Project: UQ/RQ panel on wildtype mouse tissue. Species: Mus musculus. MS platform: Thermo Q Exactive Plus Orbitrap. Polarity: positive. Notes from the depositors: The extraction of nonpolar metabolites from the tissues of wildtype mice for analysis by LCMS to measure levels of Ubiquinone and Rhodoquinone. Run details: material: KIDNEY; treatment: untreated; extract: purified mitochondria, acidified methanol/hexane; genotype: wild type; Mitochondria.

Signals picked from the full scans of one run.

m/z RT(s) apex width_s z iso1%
864.606 166 4.1e4 3 - -
881.592 166 3.6e4 2 - -
835.518 166 4.7e4 1 - -
860.514 166 4.1e4 10 - -
835.537 166 4.1e4 2 - -
786.507 167 1.0e5 4 - -
760.490 167 5.7e4 3 - -
856.584 168 4.7e4 2 - -
835.516 169 4.9e4 2 - -
787.512 169 3.7e4 2 - -
891.517 169 4.3e4 1 1 48
786.528 170 9.1e4 1 - -
854.583 170 4.1e4 7 - -
845.546 170 4.2e4 7 - -
786.505 170 9.4e4 1 - -
864.601 170 4.3e4 3 - -
903.590 170 3.5e4 9 - -
760.511 170 5.5e4 6 - -
891.531 171 4.3e4 2 - -
834.536 171 7.2e4 2 - -
890.578 171 1.1e5 10 - -
856.589 173 5.5e4 4 - -
835.517 173 3.6e4 2 - -
836.519 173 5.7e4 7 - -
942.490 174 3.5e4 3 - -
786.531 174 1.2e5 2 - -
834.610 174 9.0e4 2 - -
927.532 174 3.8e4 11 - -
890.551 174 1.1e5 2 - -
864.604 174 4.4e4 6 - -
838.555 174 5.8e4 6 - -
958.517 174 4.6e4 68 1 81
835.538 174 4.2e4 4 - -
855.569 174 3.6e4 6 - -
786.514 174 1.3e5 2 1 38
852.534 174 6.6e4 21 - -
671.531 175 6.2e4 4 1 66
878.582 175 3.8e4 26 - -
890.546 175 1.2e5 8 - -
868.522 175 4.6e4 11 - -
896.554 175 6.0e4 9 - -
806.886 176 9.6e4 4 - -
923.535 176 4.2e4 7 - -
800.555 176 3.9e4 12 - -
926.530 176 4.6e4 97 - -
903.589 176 3.7e4 5 - -
856.566 176 4.8e4 2 - -
835.516 177 4.6e4 2 - -
720.541 178 5.3e4 13 - -
698.556 178 8.7e4 14 1 52
856.585 178 4.0e4 2 - -
835.538 178 4.9e4 2 - -
944.493 178 4.0e4 9 - -
807.323 179 4.8e4 5 - -
931.577 179 3.6e4 2 - -
680.548 180 6.7e4 12 - -
760.489 180 6.4e4 2 - -
802.567 180 3.6e4 17 - -
891.514 180 5.3e4 2 - -
760.510 184 6.5e4 17 - -
881.620 184 3.5e4 8 - -
822.620 191 4.3e4 9 - -
923.541 192 6.3e4 16 - -
896.554 192 6.0e4 16 - -
806.976 194 4.2e4 8 - -
892.519 194 3.8e4 6 1 50
896.531 195 5.5e4 3 - -
806.323 196 9.8e4 12 - -
716.558 196 4.2e4 7 1 45
927.529 197 4.1e4 54 - -
891.519 198 7.1e4 64 - -
866.547 198 6.1e4 59 - -
881.620 199 3.7e4 5 - -
894.541 200 1.1e5 61 - -
760.488 200 7.1e4 15 - -
896.554 200 6.9e4 12 - -
835.517 200 5.0e4 27 - -
806.887 201 1.1e5 13 1 55
852.536 201 4.0e4 8 - -
923.541 203 6.3e4 43 - -
895.548 203 6.0e4 58 - -
856.587 204 3.9e4 15 - -
863.570 205 5.4e4 73 - -
852.546 206 4.3e4 14 - -
796.564 207 4.1e4 5 - -
908.497 208 4.5e4 52 - -
835.542 208 4.1e4 5 - -
907.472 208 3.7e4 14 - -
890.528 208 1.3e5 40 - -
868.532 210 5.4e4 66 - -
875.556 211 3.6e4 9 - -
908.623 211 3.5e4 35 - -
807.324 213 6.3e4 31 - -
896.531 215 6.1e4 16 - -
737.494 216 8.8e4 16 - -
922.537 216 1.1e5 60 - -
957.532 216 3.5e4 17 - -
856.562 216 3.5e4 13 - -
869.551 217 4.2e4 58 - -
903.589 219 3.8e4 23 - -
762.605 220 5.2e4 17 - -
762.503 223 4.9e4 8 - -
907.474 223 3.9e4 12 - -
760.489 224 7.1e4 14 - -
908.618 227 4.2e4 7 - -
761.221 228 9.0e4 215 - -
852.541 228 4.6e4 6 - -
787.505 229 1.2e5 15 - -
722.557 229 1.2e5 6 1 61
841.555 229 3.9e4 71 - -
682.563 231 1.1e5 13 1 44
867.536 231 6.0e4 56 - -
858.528 231 3.9e4 5 - -
883.530 232 7.9e4 121 - -
886.542 232 7.4e4 76 - -
760.508 232 6.5e4 9 - -
840.543 232 7.4e4 8 - -
874.540 232 6.9e4 32 - -
601.519 232 6.5e4 70 - -
626.520 233 7.0e4 68 - -
903.586 233 5.5e4 19 - -
898.531 233 4.1e4 27 - -
834.024 233 3.6e4 10 - -
876.558 233 1.0e5 108 1 55
825.544 233 5.8e4 10 2 78
600.509 233 5.2e4 120 - -
805.690 233 4.5e4 6 - -
902.570 234 1.2e5 66 - -
743.544 234 3.9e4 9 - -
807.816 235 1.3e5 4 - -
860.522 235 4.7e4 68 - -
884.538 235 1.5e5 63 1 87
624.506 235 1.1e5 136 - -
896.533 235 5.8e4 3 - -
852.548 235 4.7e4 10 - -
964.522 235 4.5e4 6 - -
645.485 235 4.3e4 7 - -
725.530 236 7.7e4 17 - -
864.597 236 6.0e4 3 1 77
903.570 236 5.7e4 11 - -
621.485 236 4.7e4 4 - -
926.569 236 3.9e4 4 - -
818.057 236 3.7e4 11 - -
948.743 236 1.2e5 16 1 69
782.270 236 1.2e5 12 - -
870.541 236 4.7e4 9 1 70
721.586 236 4.3e4 10 - -
805.897 236 4.2e4 6 - -
760.606 237 1.1e5 4 - -
798.548 237 6.9e4 10 1 75
723.537 237 5.8e4 6 - -
690.551 237 5.7e4 5 - -
830.698 237 5.6e4 11 - -
761.593 237 5.5e4 11 - -
880.587 237 5.4e4 6 - -
801.690 237 4.5e4 15 - -
882.741 237 4.3e4 14 - -
867.517 237 4.1e4 4 - -
822.608 237 1.6e5 14 - -
922.719 237 1.5e5 12 1 60
800.556 237 1.5e5 6 1 55
815.572 237 1.1e5 13 - -
782.808 237 8.5e4 12 - -
705.568 237 8.3e4 9 - -
858.587 237 7.9e4 14 - -
859.736 237 7.0e4 13 - -
813.681 237 6.3e4 14 - -
641.547 237 4.5e4 17 - -
853.549 237 4.1e4 3 - -
786.601 238 1.4e5 8 - -
782.868 238 1.3e5 12 1 47
807.161 238 1.0e5 11 - -
742.542 238 1.0e5 11 - -
807.066 238 9.9e4 14 - -
846.693 238 9.2e4 10 - -
887.731 238 9.1e4 12 - -
712.488 238 8.7e4 8 1 44
856.716 238 5.5e4 10 1 74
717.557 238 4.3e4 7 - -
660.487 238 3.7e4 3 - -
831.701 238 1.1e5 11 - -
823.597 238 8.6e4 12 - -
759.632 238 7.1e4 11 - -
832.248 238 7.0e4 11 1 66
747.578 238 6.9e4 3 - -
974.763 239 1.1e5 14 - -
952.765 239 7.7e4 10 - -
762.219 239 7.4e4 8 - -
885.741 239 5.9e4 10 - -
950.758 240 1.6e5 14 - -
772.558 240 1.6e5 3 - -
688.500 240 1.5e5 8 - -
858.735 240 1.2e5 12 - -
912.741 240 1.1e5 11 1 70
782.330 240 9.4e4 10 - -
751.544 240 8.8e4 12 - -
720.578 240 6.8e4 7 - -
749.529 240 6.8e4 19 - -
859.582 240 4.8e4 3 - -
820.593 241 1.6e5 7 - -
